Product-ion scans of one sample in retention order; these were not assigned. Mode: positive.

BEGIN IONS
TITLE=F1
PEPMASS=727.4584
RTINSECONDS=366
95.0852 1
105.0754 1
133.0808 1
142.9415 1
161.1329 1
165.0912 1
173.1340 1
183.1214 1
184.0509 1
184.0731 2
213.1600 1
245.1887 1
255.2112 1
289.1724 2
321.2404 1
335.2224 1
354.1605 1
398.1624 1
399.3111 1
433.2625 1
435.2381 1
461.2440 1
464.2881 1
465.2963 1
545.2825 1
592.3138 1
662.3732 1
668.3668 1
715.0778 1
724.3954 1
724.4435 2
725.1607 1
725.2082 1
725.2811 2
725.4466 41
727.4573 100
END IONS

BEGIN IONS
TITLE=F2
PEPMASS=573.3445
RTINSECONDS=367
111.0738 9
111.1171 9
133.0861 46
135.0790 7
135.1124 7
147.0804 7
165.0928 7
173.1019 7
177.1113 18
181.0756 11
184.0732 61
191.1005 8
215.1852 10
221.1383 12
233.1917 13
239.1428 8
245.1976 7
255.2121 9
275.1938 10
283.1722 9
289.1544 8
289.2060 8
290.2159 7
313.2756 20
327.2064 7
379.3293 8
381.3521 12
393.2121 11
399.3232 7
482.2674 9
525.2932 20
535.3586 10
557.3739 7
569.3086 7
571.3998 7
573.3374 100
END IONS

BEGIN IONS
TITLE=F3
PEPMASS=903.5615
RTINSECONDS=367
133.0821 4
177.1185 2
184.0691 2
191.1450 2
211.1253 1
215.1762 2
291.1458 1
355.2233 1
367.3364 3
371.2141 2
385.3431 2
402.3447 2
403.2294 2
435.2715 2
451.2596 2
453.2646 2
455.0673 1
456.3049 2
464.2021 1
464.2734 3
465.2522 3
465.2968 6
475.2891 2
485.3488 2
487.3236 1
504.2898 1
516.2784 2
545.2637 3
545.2864 4
546.2570 2
683.4384 2
773.5076 1
900.5131 2
901.4919 3
901.5526 9
903.5673 100
END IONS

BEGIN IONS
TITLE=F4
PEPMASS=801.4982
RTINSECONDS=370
799.4746 1
801.4965 100
END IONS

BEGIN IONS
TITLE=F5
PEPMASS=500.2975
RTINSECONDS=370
104.1063 4
121.0625 12
126.0210 13
133.0900 7
147.0788 7
147.1157 7
149.1302 4
159.1177 6
161.1298 7
165.0898 6
175.1505 6
177.1145 5
184.0717 12
185.0755 5
189.1644 10
201.1608 17
203.1790 5
208.0619 12
215.1775 16
233.1858 6
257.1919 5
271.1535 6
288.1279 7
302.1447 4
316.1603 5
321.2549 10
339.2694 22
340.2671 7
382.2115 4
451.2294 5
464.1962 7
464.2834 82
465.2789 20
466.2775 7
495.2483 6
500.2961 100
END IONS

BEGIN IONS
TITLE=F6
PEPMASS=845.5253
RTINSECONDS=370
845.5233 100
END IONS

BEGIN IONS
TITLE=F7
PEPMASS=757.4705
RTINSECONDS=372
184.0730 1
757.4706 100
END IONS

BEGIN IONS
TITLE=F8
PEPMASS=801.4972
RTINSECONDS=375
801.4974 100
END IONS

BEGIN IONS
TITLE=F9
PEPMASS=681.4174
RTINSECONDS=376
681.4175 100
END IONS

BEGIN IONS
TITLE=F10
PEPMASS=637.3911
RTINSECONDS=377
637.3914 100
END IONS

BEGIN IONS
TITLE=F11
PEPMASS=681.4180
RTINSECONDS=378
133.0855 1
177.1096 1
247.2043 1
291.2318 1
681.4178 100
END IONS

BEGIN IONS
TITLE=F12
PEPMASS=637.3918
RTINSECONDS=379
121.0638 1
133.0846 3
144.0754 1
147.0817 1
149.0972 1
165.0890 1
166.0896 1
171.0634 1
177.1143 2
199.0937 1
243.1190 1
247.2033 3
248.2078 1
287.1505 1
291.2282 2
363.1799 1
375.1986 1
407.2010 1
419.2297 1
451.2262 1
495.2550 1
586.2991 1
596.3266 1
596.8339 1
637.3911 100
END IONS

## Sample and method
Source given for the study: animalia
Acquired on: maXis
Preparation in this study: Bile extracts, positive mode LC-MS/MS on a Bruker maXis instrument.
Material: bile
Method: positive mode LC-MS/MS, maXis
Dataset: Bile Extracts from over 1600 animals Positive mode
